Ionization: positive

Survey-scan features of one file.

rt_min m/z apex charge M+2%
0.06 144.998 4.8e3 - -
0.08 289.922 6.0e3 - -
0.08 271.913 3.9e3 - -
0.09 257.972 7.3e3 - -
0.09 216.086 3.9e3 - -
0.10 231.904 6.5e3 - -
0.10 230.889 3.7e3 - -
0.10 218.971 5.0e3 - -
0.10 279.910 3.9e3 - -
0.12 232.927 7.0e3 - -
0.12 230.886 4.0e3 - -
0.13 220.020 7.4e3 - -
0.13 236.995 5.0e3 - -
0.14 232.924 6.6e3 - -
0.14 239.962 4.6e3 - -
0.14 241.976 4.4e3 - -
0.14 271.913 4.2e3 - -
0.15 271.916 3.8e3 - -
0.19 289.922 5.3e3 - -
0.20 177.947 7.6e3 - -
0.20 216.083 3.6e3 - -
0.21 231.904 6.3e3 - -
0.22 146.973 3.9e3 - -
0.22 232.927 7.1e3 - -
0.23 272.933 6.2e3 - -
0.23 218.974 4.9e3 - -
0.25 129.977 4.4e3 - -
0.25 279.907 3.7e3 - -
0.25 290.944 9.9e3 - -
0.26 279.089 7.6e3 - -
0.26 216.086 3.6e3 - -
0.27 289.926 5.4e3 - -
0.27 144.999 4.9e3 - -
0.27 218.971 4.6e3 - -
0.27 271.913 4.0e3 - -
0.27 279.910 3.8e3 - -
0.28 220.020 7.6e3 - -
0.28 195.957 4.9e3 - -
0.29 255.942 1.1e4 - -
0.29 203.220 6.6e3 - -
0.29 146.162 2.2e4 - -
0.29 129.135 1.4e4 1 -
0.29 112.109 1.3e4 - -
0.30 257.975 2.3e4 - -
0.30 199.611 1.3e4 - -
0.30 258.982 1.0e4 - -
0.30 323.090 9.2e3 - -
0.30 145.004 9.1e3 - -
0.30 206.619 7.7e3 - -
0.30 186.033 6.3e3 - -
0.30 245.231 5.8e3 - -
0.30 159.556 5.6e3 - -
0.30 275.984 4.7e3 - -
0.30 202.628 4.4e3 - -
0.30 177.570 4.3e3 - -
0.31 169.043 2.2e4 - -
0.31 239.966 2.2e4 - -
0.31 301.035 2.2e4 1 -
0.31 198.938 2.1e4 - -
0.31 146.028 1.8e4 - -
0.31 261.008 1.3e4 - -
0.31 341.100 8.5e3 - -
0.31 300.073 8.4e3 - -
0.31 168.022 8.4e3 - -
0.31 171.100 8.0e3 - -
0.31 73.529 7.3e3 - -
0.31 83.012 5.2e3 - -
0.31 282.064 4.9e3 - -
0.31 200.109 3.6e3 - -
0.31 204.134 1.4e4 - -
0.31 109.073 1.1e4 - -
0.31 126.099 7.9e3 - -
0.31 216.947 7.7e3 - -
0.31 342.100 4.4e3 - -
0.31 174.132 3.7e3 - -
0.32 84.078 2.2e4 - -
0.32 299.039 8.0e3 - -
0.32 185.112 5.5e3 - -
0.32 404.993 2.2e4 - -
0.32 424.896 1.8e4 1 -
0.32 169.093 1.5e4 - -
0.32 540.971 1.1e4 - -
0.32 305.057 9.5e3 - -
0.32 220.932 7.7e3 - -
0.32 408.918 6.8e3 - -
0.32 592.980 5.9e3 - -
0.33 440.869 1.9e4 - -
0.33 479.002 1.7e4 - -
0.33 188.173 1.3e4 - -
0.33 456.845 1.2e4 - -
0.33 614.976 1.0e4 - -
0.33 443.125 8.9e3 - -
0.33 576.842 8.4e3 - -
0.33 660.806 8.0e3 - -
0.33 592.823 7.1e3 - -
0.33 682.962 6.7e3 - -
0.33 178.056 5.0e3 - -
0.33 189.158 4.8e3 - -
0.33 171.146 4.7e3 - -
0.33 780.807 4.5e3 - -
